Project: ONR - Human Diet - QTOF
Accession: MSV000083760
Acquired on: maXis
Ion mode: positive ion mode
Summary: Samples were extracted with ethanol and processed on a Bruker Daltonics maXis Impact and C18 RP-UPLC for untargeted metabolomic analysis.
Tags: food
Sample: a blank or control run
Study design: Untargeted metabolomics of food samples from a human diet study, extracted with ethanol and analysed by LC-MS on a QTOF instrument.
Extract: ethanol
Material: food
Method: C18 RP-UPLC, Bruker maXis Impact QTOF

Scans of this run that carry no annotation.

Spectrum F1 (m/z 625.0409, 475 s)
393.9684 <2%> | 455.9866 <2%> | 475.9933 <2%> | 477.9886 <5%> | 540.0049 <12%>
558.0164 <4%> | 622.0286 <100%> | 623.0306 <18%>

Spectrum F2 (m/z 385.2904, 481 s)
183.0600 <5%> | 324.3218 <12%> | 385.2902 <100%>

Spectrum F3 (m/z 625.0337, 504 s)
393.9688 <3%> | 455.9869 <2%> | 475.9934 <3%> | 477.9882 <5%> | 540.0063 <12%>
558.0165 <4%> | 622.0288 <100%> | 623.0314 <19%>

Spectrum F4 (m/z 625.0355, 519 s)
393.9689 <3%> | 455.9857 <2%> | 475.9920 <3%> | 477.9880 <5%> | 540.0059 <12%>
558.0162 <4%> | 622.0287 <100%> | 623.0315 <19%>

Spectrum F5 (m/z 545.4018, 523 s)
216.9291 <5%> | 545.4025 <100%>

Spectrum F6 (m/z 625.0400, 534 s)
393.9683 <2%> | 455.9856 <2%> | 475.9937 <3%> | 477.9884 <4%> | 540.0054 <11%>
558.0176 <4%> | 622.0284 <100%> | 623.0319 <18%>

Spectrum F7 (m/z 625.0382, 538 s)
393.9685 <2%> | 455.9870 <2%> | 477.9875 <4%> | 540.0052 <11%> | 558.0165 <3%>
622.0284 <100%> | 623.0313 <18%>

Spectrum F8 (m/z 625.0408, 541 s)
393.9671 <2%> | 475.9928 <3%> | 477.9879 <4%> | 540.0052 <12%> | 558.0169 <4%>
622.0286 <100%> | 623.0311 <18%>

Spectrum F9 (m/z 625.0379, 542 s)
393.9681 <2%> | 455.9858 <2%> | 475.9914 <2%> | 477.9875 <4%> | 540.0049 <11%>
558.0157 <4%> | 622.0286 <100%> | 623.0314 <18%>

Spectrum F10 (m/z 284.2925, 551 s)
102.0947 <14%> | 213.1229 <5%> | 214.2161 <4%> | 284.2925 <100%>

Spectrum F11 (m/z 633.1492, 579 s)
251.1280 <2%> | 269.1256 <2%> | 285.0068 <2%> | 299.0670 <3%> | 300.0598 <2%>
355.0648 <4%> | 356.0670 <3%> | 357.0697 <6%> | 631.4887 <3%> | 633.1508 <100%>

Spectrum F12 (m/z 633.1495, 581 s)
123.0431 <4%> | 184.0703 <2%> | 184.8882 <2%> | 223.0613 <2%> | 225.0407 <2%>
225.0616 <3%> | 300.0616 <3%> | 301.0547 <5%> | 355.0676 <5%> | 356.0695 <4%>
357.0650 <11%> | 631.4364 <2%> | 631.4854 <3%> | 633.1500 <100%>

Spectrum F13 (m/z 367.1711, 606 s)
181.0818 <54%> | 184.8839 <100%> | 237.1029 <64%> | 309.1590 <45%>

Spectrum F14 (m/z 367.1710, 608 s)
121.0644 <79%> | 123.0432 <100%> | 179.1010 <45%> | 184.8851 <48%>

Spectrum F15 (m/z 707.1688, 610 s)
109.1022 <2%> | 123.0408 <2%> | 195.0996 <1%> | 223.0628 <2%> | 223.1285 <1%>
224.0642 <1%> | 225.0375 <1%> | 293.2150 <1%> | 300.0535 <1%> | 301.0583 <2%>
355.0674 <5%> | 356.0646 <2%> | 357.0597 <4%> | 361.0249 <2%> | 705.5008 <2%>
707.1693 <100%>

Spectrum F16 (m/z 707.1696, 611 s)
223.0616 <4%> | 224.0622 <3%> | 301.0608 <4%> | 343.0139 <3%> | 356.0638 <4%>
357.0652 <5%> | 371.1657 <3%> | 431.0864 <3%> | 704.4011 <3%> | 707.1706 <100%>

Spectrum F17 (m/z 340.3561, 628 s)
88.0782 <10%> | 102.0933 <11%> | 121.1009 <5%> | 251.1267 <7%> | 340.3545 <100%>

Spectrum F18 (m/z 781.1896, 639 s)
149.0468 <2%> | 223.0631 <4%> | 224.0610 <3%> | 267.0031 <3%> | 282.0474 <3%>
285.0090 <2%> | 287.0048 <3%> | 299.0585 <4%> | 301.0573 <2%> | 355.0678 <7%>
356.0686 <6%> | 357.0623 <9%> | 359.0300 <2%> | 361.0255 <3%> | 371.1002 <2%>
372.0988 <4%> | 431.0863 <2%> | 781.1877 <100%>

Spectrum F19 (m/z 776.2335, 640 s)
223.0616 <40%> | 225.0410 <11%> | 281.0485 <18%> | 285.0075 <21%> | 297.0793 <13%>
299.0603 <43%> | 300.0584 <11%> | 341.0140 <11%> | 355.0676 <100%> | 356.0702 <30%>
357.0631 <21%> | 359.0273 <36%> | 360.0267 <10%> | 371.0983 <39%> | 372.0977 <18%>
429.0882 <29%> | 430.0917 <13%> | 431.0922 <10%>

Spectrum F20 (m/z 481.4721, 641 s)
123.0425 <4%> | 177.0863 <7%> | 198.1893 <6%> | 219.1335 <4%> | 225.2308 <5%>
226.2147 <100%> | 227.2181 <13%> | 243.2425 <17%> | 281.2933 <17%> | 282.2775 <94%>
283.2833 <22%> | 284.2834 <4%> | 299.3041 <9%> | 300.3092 <4%> | 310.3106 <12%>
311.3177 <4%> | 337.2038 <4%> | 479.2439 <6%>

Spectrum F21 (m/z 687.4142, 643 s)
123.0425 <4%> | 137.0561 <3%> | 190.8984 <3%> | 197.0751 <3%> | 237.1088 <5%>
277.2200 <3%> | 627.5317 <3%> | 669.4141 <3%> | 672.5784 <3%> | 685.4343 <23%>
685.5334 <3%> | 685.5684 <5%> | 687.4182 <100%>

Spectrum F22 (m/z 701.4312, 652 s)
123.0426 <3%> | 137.0581 <4%> | 183.0641 <4%> | 223.0634 <5%> | 237.1089 <5%>
285.1374 <3%> | 299.0622 <7%> | 355.0632 <4%> | 603.5247 <6%> | 698.6508 <4%>
698.9964 <3%> | 699.3329 <3%> | 699.3901 <3%> | 699.4846 <5%> | 701.4316 <100%>

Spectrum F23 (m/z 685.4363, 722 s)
683.4285 <1%> | 685.4363 <100%>

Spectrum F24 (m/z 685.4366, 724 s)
685.4367 <100%>

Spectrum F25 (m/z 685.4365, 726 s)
685.4363 <100%>

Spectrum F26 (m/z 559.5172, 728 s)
123.0414 <6%> | 158.9614 <2%> | 175.0329 <2%> | 181.0833 <2%> | 183.0610 <3%>
197.0793 <2%> | 223.0909 <2%> | 239.1233 <2%> | 255.1172 <2%> | 277.1372 <2%>
557.2944 <2%> | 557.3429 <3%> | 557.4022 <6%> | 557.4890 <4%> | 559.5160 <100%>

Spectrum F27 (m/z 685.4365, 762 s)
163.0729 <4%> | 209.0794 <5%> | 217.1017 <3%> | 237.1070 <4%> | 255.1168 <4%>
267.1174 <3%> | 683.4293 <11%> | 683.6335 <7%> | 685.4372 <100%>

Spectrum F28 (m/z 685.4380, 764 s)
123.0443 <3%> | 179.0666 <3%> | 181.0822 <4%> | 183.0618 <3%> | 195.0956 <3%>
221.1206 <3%> | 235.1190 <3%> | 237.1115 <3%> | 249.1073 <4%> | 251.0848 <4%>
295.1477 <4%> | 325.1619 <4%> | 351.1746 <5%> | 365.1504 <3%> | 369.1807 <3%>
683.3210 <4%> | 683.6274 <6%> | 685.4387 <100%>

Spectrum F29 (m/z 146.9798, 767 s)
62.9349 <87%> | 64.9333 <100%> | 103.9570 <23%> | 105.9558 <14%> | 107.0733 <4%>
121.9667 <68%> | 122.9677 <6%> | 123.9643 <68%> | 131.9617 <31%> | 133.9595 <30%>

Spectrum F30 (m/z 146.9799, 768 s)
62.9357 <92%> | 64.9332 <100%> | 103.9573 <24%> | 105.9550 <27%> | 121.9662 <79%>
122.9674 <4%> | 123.9644 <59%> | 131.9612 <34%> | 133.9598 <41%>

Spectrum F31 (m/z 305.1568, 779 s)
167.9915 <11%> | 168.8855 <5%> | 303.1376 <10%> | 303.1830 <5%> | 305.1539 <100%>

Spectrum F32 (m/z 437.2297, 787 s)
123.0424 <9%> | 132.9873 <6%> | 158.9620 <7%> | 184.8873 <17%> | 193.0797 <6%>
209.0780 <16%> | 216.9176 <7%> | 371.1572 <7%> | 379.2069 <6%> | 435.2223 <25%>
437.2342 <100%>

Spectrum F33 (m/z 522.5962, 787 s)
80.9507 <3%> | 90.9776 <6%> | 129.9859 <3%> | 135.0014 <6%> | 149.1325 <4%>
177.0845 <4%> | 181.0845 <3%> | 184.0704 <4%> | 191.0258 <3%> | 209.0716 <4%>
221.1137 <4%> | 235.1282 <3%> | 270.3125 <4%> | 293.1320 <3%> | 298.3424 <4%>
519.3092 <3%> | 519.3686 <4%> | 522.5967 <100%>

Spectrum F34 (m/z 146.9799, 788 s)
62.9359 <100%> | 64.9332 <94%> | 80.0547 <3%> | 103.9573 <19%> | 105.9551 <22%>
107.0616 <2%> | 107.0760 <3%> | 121.9666 <66%> | 122.0965 <2%> | 122.9687 <3%>
123.9652 <65%> | 131.9621 <32%> | 132.9643 <3%> | 133.9596 <35%>

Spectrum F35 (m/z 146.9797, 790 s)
62.9357 <97%> | 64.9332 <100%> | 103.9574 <26%> | 105.9552 <26%> | 107.0749 <4%>
121.9667 <88%> | 122.0970 <3%> | 122.9693 <4%> | 123.9652 <68%> | 124.9678 <3%>
131.9618 <41%> | 133.9598 <32%>

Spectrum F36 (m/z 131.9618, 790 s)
62.9355 <100%> | 64.9331 <44%> | 103.9562 <4%> | 117.0561 <4%> | 121.9671 <27%>
123.9656 <5%> | 131.9615 <12%>

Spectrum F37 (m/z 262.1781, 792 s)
121.0622 <10%> | 121.1006 <10%> | 124.0870 <10%> | 133.0629 <14%> | 133.0955 <10%>
145.0646 <12%> | 147.0788 <23%> | 149.0601 <12%> | 161.0966 <20%> | 164.0720 <10%>
164.1051 <16%> | 189.0847 <18%> | 219.1239 <17%> | 260.2371 <16%> | 262.1760 <100%>

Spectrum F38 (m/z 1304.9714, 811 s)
622.0353 <3%> | 681.9573 <2%> | 683.9579 <20%> | 684.9603 <4%> | 685.9490 <7%>
701.9614 <100%> | 702.9592 <11%> | 703.9562 <38%> | 704.9780 <6%> | 711.9590 <23%>
712.9672 <5%> | 713.9496 <6%> | 1304.9873 <17%>

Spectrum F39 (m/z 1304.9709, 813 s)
683.9506 <23%> | 685.9548 <7%> | 701.8779 <3%> | 701.9597 <100%> | 702.9641 <12%>
703.9603 <43%> | 704.9625 <7%> | 711.9538 <16%> | 713.9581 <11%> | 1304.9814 <16%>

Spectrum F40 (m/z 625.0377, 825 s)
393.9695 <2%> | 455.9850 <2%> | 475.9929 <3%> | 477.9886 <4%> | 540.0056 <12%>
558.0161 <4%> | 622.0284 <100%> | 623.0316 <18%>

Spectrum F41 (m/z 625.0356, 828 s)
393.9684 <3%> | 455.9861 <2%> | 475.9926 <2%> | 477.9881 <5%> | 540.0054 <12%>
558.0161 <4%> | 622.0284 <100%> | 623.0314 <18%>

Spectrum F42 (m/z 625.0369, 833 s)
393.9684 <2%> | 455.9865 <2%> | 475.9912 <3%> | 477.9883 <4%> | 540.0057 <11%>
558.0178 <4%> | 622.0286 <100%> | 623.0316 <18%>

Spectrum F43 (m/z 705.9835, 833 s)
88.0809 <9%> | 602.0192 <28%> | 622.0351 <17%> | 623.0324 <7%> | 644.0096 <100%>
645.0158 <14%> | 685.9744 <5%>

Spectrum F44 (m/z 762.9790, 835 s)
96.0807 <6%> | 140.0673 <100%> | 141.0690 <12%> | 540.0078 <9%> | 602.0197 <32%>
644.0027 <6%> | 675.9613 <5%> | 677.9626 <47%> | 678.9631 <9%> | 695.9696 <45%>
696.9776 <11%> | 721.9528 <41%> | 722.9581 <8%> | 739.9655 <27%>

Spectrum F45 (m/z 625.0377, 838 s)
393.9696 <2%> | 455.9858 <2%> | 475.9926 <2%> | 477.9875 <4%> | 540.0052 <12%>
558.0170 <4%> | 622.0286 <100%> | 623.0317 <18%>

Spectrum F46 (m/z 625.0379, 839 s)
393.9691 <2%> | 455.9861 <2%> | 475.9932 <2%> | 477.9876 <4%> | 540.0052 <11%>
558.0162 <4%> | 622.0290 <100%> | 623.0319 <18%>
